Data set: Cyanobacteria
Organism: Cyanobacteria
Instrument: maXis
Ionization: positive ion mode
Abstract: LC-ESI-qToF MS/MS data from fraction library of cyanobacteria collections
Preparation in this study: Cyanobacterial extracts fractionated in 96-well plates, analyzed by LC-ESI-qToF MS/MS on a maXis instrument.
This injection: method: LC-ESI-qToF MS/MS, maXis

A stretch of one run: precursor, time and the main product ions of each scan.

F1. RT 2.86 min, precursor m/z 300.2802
strong (>30%): 300.277
medium (5-30%): 140.144 263.728
weak (<5%): 114.094 121.106 139.038 140.047 162.066 176.121 183.115 192.966 211.088 219.093 220.150 223.943 232.069 234.093 234.147 234.815 235.095 237.169 238.034 258.267 259.013 259.043 261.733 281.188 283.200

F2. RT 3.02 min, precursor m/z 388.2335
strong (>30%): 388.231
medium (5-30%): 105.078 109.101 119.041 123.048 127.121 128.121 142.084 147.084 149.023 187.163 188.142 189.068 190.895 197.132 230.072 232.112 238.062 242.157 244.125 245.155 275.167 308.973 313.180 331.107 331.199 358.207 361.196

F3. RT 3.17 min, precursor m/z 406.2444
strong (>30%): 406.241
medium (5-30%): 95.087 120.129 140.050 145.065 145.100 155.089 162.041 179.111 188.055 193.130 198.148 212.166 214.126 223.161 224.111 225.118 250.113 259.164 261.115 292.176 326.107 356.205 372.231 374.213 388.227 404.236 404.245

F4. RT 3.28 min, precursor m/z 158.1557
strong (>30%): 158.154
medium (5-30%): 97.995 98.992 102.091 107.000 116.004 137.002 146.005
weak (<5%): 49.010 91.054 92.057 98.965 101.083 108.000 109.995 116.976 118.002 134.978 137.073 138.996 144.830 146.081 147.006 148.002 156.090

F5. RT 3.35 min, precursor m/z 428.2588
strong (>30%): 125.097 184.170 428.257
medium (5-30%): 93.074 124.116 137.902 138.129 141.073 143.976 147.090 164.142 175.069 180.132 186.181 232.141 237.049 259.173 265.053 273.084 292.901 295.154 307.737 341.228 364.185 375.224 389.291 393.271 399.156

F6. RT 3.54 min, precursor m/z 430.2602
strong (>30%): 430.257
medium (5-30%): 190.087 272.162 273.168 287.188 302.173 328.229 384.252 398.227 412.245 413.250
weak (<5%): 113.021 206.121 218.153 223.006 235.190 240.991 247.167 275.180 303.180 328.068 330.207 331.206 341.163 385.248 400.253 414.264 428.228

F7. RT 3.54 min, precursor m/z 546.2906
strong (>30%): 546.287
medium (5-30%): 104.047 129.989 135.068 188.106 200.108 219.094 272.144 287.162 287.838 299.133 316.181 360.145 398.234 399.232 404.069 407.167 430.198 433.134 445.208 448.210 449.219 466.226 479.240 508.988 526.686 543.288 544.297

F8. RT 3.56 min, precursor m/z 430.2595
strong (>30%): 302.173 430.256
medium (5-30%): 134.851 290.174 303.180 328.228 330.202 398.225 412.246 413.252 428.233
weak (<5%): 148.075 167.073 173.024 179.102 185.145 188.240 220.133 223.863 244.881 260.126 272.163 299.157 305.169 332.186 343.206 355.117 368.816

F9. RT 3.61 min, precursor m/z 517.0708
strong (>30%): 407.089 443.068 445.066
medium (5-30%): 134.096 148.075 171.019 179.003 201.104 206.999 208.992 242.976 244.971 246.053 269.139 280.168 349.133 359.149 371.151 372.421 404.057 406.053 408.095 409.089 444.071 446.069 447.061 456.220 514.293

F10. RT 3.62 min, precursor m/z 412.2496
strong (>30%): 375.268 412.244
medium (5-30%): 124.116 125.097 137.132 159.118 166.140 166.161 167.070 180.001 183.117 187.035 187.060 206.991 218.109 227.057 242.089 258.152 277.135 277.247 338.038 341.917 344.243 358.097 361.196 376.275 391.266 394.260

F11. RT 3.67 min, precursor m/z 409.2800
strong (>30%): 125.097 166.158 210.149 374.268 375.273
medium (5-30%): 111.080 113.093 124.115 126.053 131.092 133.100 143.086 144.029 145.103 167.143 168.150 173.098 183.120 184.169 185.176 211.150 250.185 260.119 319.123 356.256 376.271 390.258 407.059

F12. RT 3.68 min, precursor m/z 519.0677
strong (>30%): 407.091 443.066 445.064
medium (5-30%): 179.003 208.998 244.969 404.060 406.057 408.095 409.089 410.097 444.069 446.069 447.059 448.062 449.061 457.222 517.236 519.067
weak (<5%): 134.099 180.996 349.128 428.049 458.217

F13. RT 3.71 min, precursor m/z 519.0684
strong (>30%): 443.069 445.066
medium (5-30%): 134.097 143.027 171.021 233.125 242.973 244.978 283.070 292.946 314.160 349.123 357.164 371.095 404.063 407.090 408.089 408.224 409.089 411.080 442.541 444.071 446.068 447.063 457.216 458.221 498.504 517.235

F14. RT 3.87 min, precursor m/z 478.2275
strong (>30%): 478.223
medium (5-30%): 149.091 162.102 181.138 183.018 191.106 195.095 202.120 203.041 203.124 214.994 270.165 287.165 313.095 328.057 343.062 343.250 398.229 399.232 416.237 445.061 460.218 475.221 476.225
weak (<5%): 334.061 390.172 461.214 475.066

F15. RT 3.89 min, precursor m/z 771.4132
strong (>30%): 437.192 438.198
medium (5-30%): 435.930 439.204
weak (<5%): 224.122 268.069 298.095 322.104 381.750 388.138 393.300 425.189 436.495 502.962 529.540 554.883

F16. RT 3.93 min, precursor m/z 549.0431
strong (>30%): 407.089 443.067 445.067
medium (5-30%): 106.073 108.977 136.037 144.172 159.078 206.997 227.111 242.989 314.262 351.124 405.063 406.056 408.089 409.090 410.097 411.093 415.222 416.180 417.822 442.813 444.073 446.068 447.056 474.277 546.291

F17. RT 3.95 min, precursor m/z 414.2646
strong (>30%): 414.261
medium (5-30%): 153.091 217.081 295.168 339.195 340.197 342.211 357.205 381.203 385.201 398.226
weak (<5%): 128.981 159.058 169.163 187.114 187.155 244.111 257.117 257.146 265.073 273.111 298.078 325.184 337.170 341.206 352.329 355.185 399.303

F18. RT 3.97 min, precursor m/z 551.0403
strong (>30%): 407.088 443.067 445.064
medium (5-30%): 143.026 152.068 163.008 179.001 179.025 180.993 208.995 225.074 271.148 304.149 349.129 350.130 408.105 408.168 409.091 411.089 424.931 444.068 446.068 447.061 449.049 477.173 527.487 549.240 549.280

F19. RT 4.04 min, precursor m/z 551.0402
strong (>30%): 407.089 443.063 445.063
medium (5-30%): 206.998 208.129 244.078 285.190 337.950 394.093 404.054 404.224 405.067 406.061 406.400 408.051 408.087 409.086 410.098 444.071 446.069 447.061 448.063 469.961 549.032
weak (<5%): 260.138 290.176 337.105 350.891

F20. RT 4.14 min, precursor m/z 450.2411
strong (>30%): 450.239
medium (5-30%): 125.091 131.082 152.056 164.950 184.115 207.077 213.079 218.912 221.134 235.044 240.074 265.098 273.137 276.846 331.034 331.179 344.220 370.227 371.883 387.221 397.062 403.205 412.113 414.262 415.275 431.156 448.257

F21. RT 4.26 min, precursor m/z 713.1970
strong (>30%): 399.077
medium (5-30%): 149.060 160.989 249.046 267.055 327.198 337.106 371.080 399.214 400.078 400.223 401.227 403.061 417.084
weak (<5%): 158.965 197.015 213.045 310.285 399.008 551.186

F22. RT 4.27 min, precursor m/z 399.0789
strong (>30%): 149.059 399.077
medium (5-30%): 105.034 138.022 140.139 150.063 160.989 164.914 173.136 177.967 179.004 183.017 187.011 217.122 217.166 223.025 241.157 251.030 253.071 270.083 285.066 334.102 337.124 358.063 370.952 371.080 396.270 396.361

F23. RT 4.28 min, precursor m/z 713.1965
strong (>30%): 399.075
medium (5-30%): 160.988 249.041 337.104 371.080 400.081 401.080 417.087
weak (<5%): 267.057 338.110

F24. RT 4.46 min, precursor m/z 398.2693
strong (>30%): 398.265
medium (5-30%): 63.963 108.040 149.058 157.101 160.994 166.156 203.139 205.083 211.100 218.117 226.898 254.917 268.154 269.034 285.066 291.165 308.095 309.174 310.186 327.181 328.187 336.145 337.103 367.110 380.068 382.194 396.244

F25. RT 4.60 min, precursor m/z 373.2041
strong (>30%): 125.096 149.072 166.161 167.144 176.113 184.171 258.965 268.183 292.227 293.087 293.210 299.853
medium (5-30%): 93.068 113.062 130.089 145.099 157.116 161.130 181.025 210.145 226.126 292.925 294.207 294.904 304.017 329.212 355.263 356.168

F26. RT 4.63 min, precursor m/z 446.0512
strong (>30%): 202.085 408.077 410.067 444.051 446.047
medium (5-30%): 115.057 135.105 161.098 179.004 180.103 186.921 203.087 203.115 221.102 235.029 250.019 257.114 261.112 293.144 337.899 346.099 362.135 370.906 373.117 383.133 400.282 400.819 409.083

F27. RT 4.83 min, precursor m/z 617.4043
strong (>30%): 331.185
medium (5-30%): 131.012 135.126 173.055 189.956 216.108 217.110 233.082 235.132 236.128 242.113 243.091 244.090 245.115 251.900 257.111 307.154 308.160 309.202 310.204 313.176 331.233 332.188 333.144 333.187 345.192 360.133 431.213

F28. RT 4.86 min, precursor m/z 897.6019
strong (>30%): 211.063 239.095 257.107 307.158 325.168 479.271 611.381 612.380
medium (5-30%): 227.097 229.073 240.097 253.107 275.119 308.163 326.170 331.189 343.176 383.182 398.269 399.263 411.199 439.237 470.342 501.250 575.361 576.354 614.370 617.398

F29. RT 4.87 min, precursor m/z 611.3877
strong (>30%): 211.065 239.094 257.105 307.158 325.168
medium (5-30%): 185.051 199.062 209.087 212.072 229.075 239.145 240.099 241.102 251.090 258.104 275.117 308.163 309.132 310.150 326.173 339.122 343.186 344.182 381.191 463.260 479.264 507.303 609.335

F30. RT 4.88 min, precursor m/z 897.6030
strong (>30%): 211.062 239.096 307.156 325.169 343.180 611.383 612.387
medium (5-30%): 225.079 227.100 229.075 255.089 257.108 308.162 309.154 313.174 323.154 324.828 326.174 344.182 411.195 439.238 467.266 479.263 480.278 507.299 508.317 519.293 576.366

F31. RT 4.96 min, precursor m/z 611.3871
strong (>30%): 211.063 229.075 307.158 325.171
medium (5-30%): 167.032 181.056 195.070 212.068 215.060 223.065 225.082 230.080 235.071 239.093 243.093 247.083 253.096 307.033 308.160 323.151 326.178 341.147 343.147 343.178 371.168 383.173 479.268 525.071

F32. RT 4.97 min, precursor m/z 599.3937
strong (>30%): 207.101 309.205 310.208 313.177
medium (5-30%): 70.902 116.987 150.102 167.109 195.102 208.101 223.048 226.081 235.985 275.035 291.198 311.207 312.212 314.178 327.232 331.186 551.135
weak (<5%): 125.089 165.078 221.179 317.183 451.974 461.287 483.318

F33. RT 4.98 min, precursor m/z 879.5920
strong (>30%): 307.158 325.170 479.267 593.376 594.377
medium (5-30%): 96.074 167.076 196.097 211.062 213.098 291.177 308.160 309.179 313.171 326.170 329.155 343.184 367.197 369.202 395.173 398.277 399.272 463.289 467.188 480.263 575.364 576.377 597.357

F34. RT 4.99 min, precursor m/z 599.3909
strong (>30%): 309.203 310.206 313.174
medium (5-30%): 149.097 151.889 187.098 207.098 208.103 209.106 243.137 292.194 311.208 314.176 323.126 365.308 388.880 596.315
weak (<5%): 123.043 125.914 150.094 166.103 196.013 289.122 311.081 327.178 330.155 331.182 336.999

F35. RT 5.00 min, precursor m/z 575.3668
strong (>30%): 291.193
medium (5-30%): 207.101 292.197 309.203
weak (<5%): 494.246

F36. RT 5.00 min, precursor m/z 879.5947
strong (>30%): 307.157 325.169 593.374
medium (5-30%): 155.109 211.063 291.184 306.897 308.156 313.174 326.165 343.175 344.181 398.275 399.362 445.254 459.233 468.177 468.267 479.268 480.269 575.360 576.370 594.370 594.423 595.387 597.335 599.407 740.410

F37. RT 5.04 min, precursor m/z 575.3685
strong (>30%): 291.193
medium (5-30%): 167.070 184.885 207.098 223.095 261.113 287.089 289.146 291.157 292.194 293.196 294.996 308.085 308.145 309.207 325.168 331.228 331.298 431.309 444.221 450.291 463.284 479.693 487.984 494.257 554.738
weak (<5%): 199.074 338.104

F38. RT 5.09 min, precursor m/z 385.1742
strong (>30%): 207.098 309.204
medium (5-30%): 90.976 165.003 166.998 195.095 207.126 209.053 215.074 223.205 224.119 230.085 233.101 252.084 268.098 275.160 280.995 307.225 308.155 310.204 311.218 320.296 325.176 336.145 364.141 369.160 383.150 385.176

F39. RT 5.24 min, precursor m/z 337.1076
strong (>30%): 337.104
medium (5-30%): 103.075 121.102 141.095 172.119 178.219 182.061 211.103 217.862 232.922 233.150 234.147 235.145 240.062 258.276 259.276 261.135 267.193 273.835 293.201 297.985 309.108 313.209 318.243 331.198 331.973 335.189 335.254

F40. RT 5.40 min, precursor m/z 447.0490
strong (>30%): 188.052 302.173 404.060
medium (5-30%): 59.972 105.071 115.958 134.096 136.075 171.018 173.030 179.003 183.085 206.994 219.095 242.973 260.125 290.171 299.164 302.223 303.179 365.138 398.262 405.055 405.082 406.055 416.818 432.223 447.050

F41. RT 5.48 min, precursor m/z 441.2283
strong (>30%): 381.204 441.222
medium (5-30%): 137.006 143.081 147.120 160.994 201.174 213.091 217.093 241.848 272.187 293.045 318.990 321.191 322.187 323.220 324.180 341.255 358.316 363.189 365.135 365.202 366.134 371.684 382.207 412.300 418.152 439.280

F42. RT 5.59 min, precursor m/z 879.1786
strong (>30%): 413.106 449.081 450.084 451.080
medium (5-30%): 164.077 188.054 220.818 286.138 302.173 303.177 355.143 356.160 371.163 393.120 414.107 415.099 416.104 434.238 450.234 450.283 451.240 452.086 452.231 453.078 453.236 454.081 455.251 565.099

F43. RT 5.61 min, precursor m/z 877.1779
strong (>30%): 413.107 449.083 451.081
medium (5-30%): 204.080 302.172 355.146 391.124 414.111 415.105 450.084 450.241 452.079 452.238 453.076
weak (<5%): 173.038 357.153 453.244

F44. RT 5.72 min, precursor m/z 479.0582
strong (>30%): 188.053
medium (5-30%): 134.096 189.054 190.052 219.095 220.097 245.071 292.010 365.137 479.051
weak (<5%): 263.233 290.013 476.273

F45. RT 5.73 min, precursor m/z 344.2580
strong (>30%): 105.034 163.075
medium (5-30%): 67.100 123.043 137.092 141.047 164.079 234.992 268.144 299.009 303.039 315.113 344.259
weak (<5%): 52.935 106.035 144.936 147.956 324.219 342.130

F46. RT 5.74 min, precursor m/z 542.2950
strong (>30%): 460.212 461.216 542.290
medium (5-30%): 121.070 296.167 297.185 298.191 364.221 380.103 391.217 396.257 460.142 460.287 462.211 464.206 471.192 481.163 539.173 540.750
weak (<5%): 100.073 105.069 136.920 144.093 233.092 344.169 375.257 463.223 510.308

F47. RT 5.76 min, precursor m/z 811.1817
strong (>30%): 365.136
medium (5-30%): 313.032 366.139 367.140 435.046 471.025
weak (<5%): 284.045 360.285 393.019 433.056 756.099

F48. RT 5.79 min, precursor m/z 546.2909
strong (>30%): 464.209 546.286
medium (5-30%): 133.100 140.068 145.055 164.084 189.973 218.129 219.094 269.145 272.126 285.173 287.162 297.174 298.189 316.188 385.910 396.245 400.266 420.050 446.193 447.214 460.210 461.208 462.215 465.205 497.287 543.296

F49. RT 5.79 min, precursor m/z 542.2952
strong (>30%): 297.180 460.212 461.215 464.205 542.288
medium (5-30%): 105.061 106.077 168.085 173.090 182.232 188.150 202.143 237.291 239.144 259.192 282.912 287.166 301.184 306.206 339.198 365.170 380.212 390.205 396.247 422.248 424.210 462.207 475.161

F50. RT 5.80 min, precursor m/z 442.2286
strong (>30%): 365.134
medium (5-30%): 323.387 366.138 367.159 424.223
weak (<5%): 105.033 165.123 225.160 239.014 253.054 276.068 317.133 329.172 399.067

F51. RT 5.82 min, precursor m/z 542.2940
strong (>30%): 460.213 464.207
medium (5-30%): 111.085 188.111 201.973 202.117 204.183 226.949 244.131 258.197 283.080 283.174 286.142 296.148 297.184 316.188 385.066 389.186 390.202 411.188 423.242 424.210 461.227 462.210 472.675 480.482 510.497 542.292
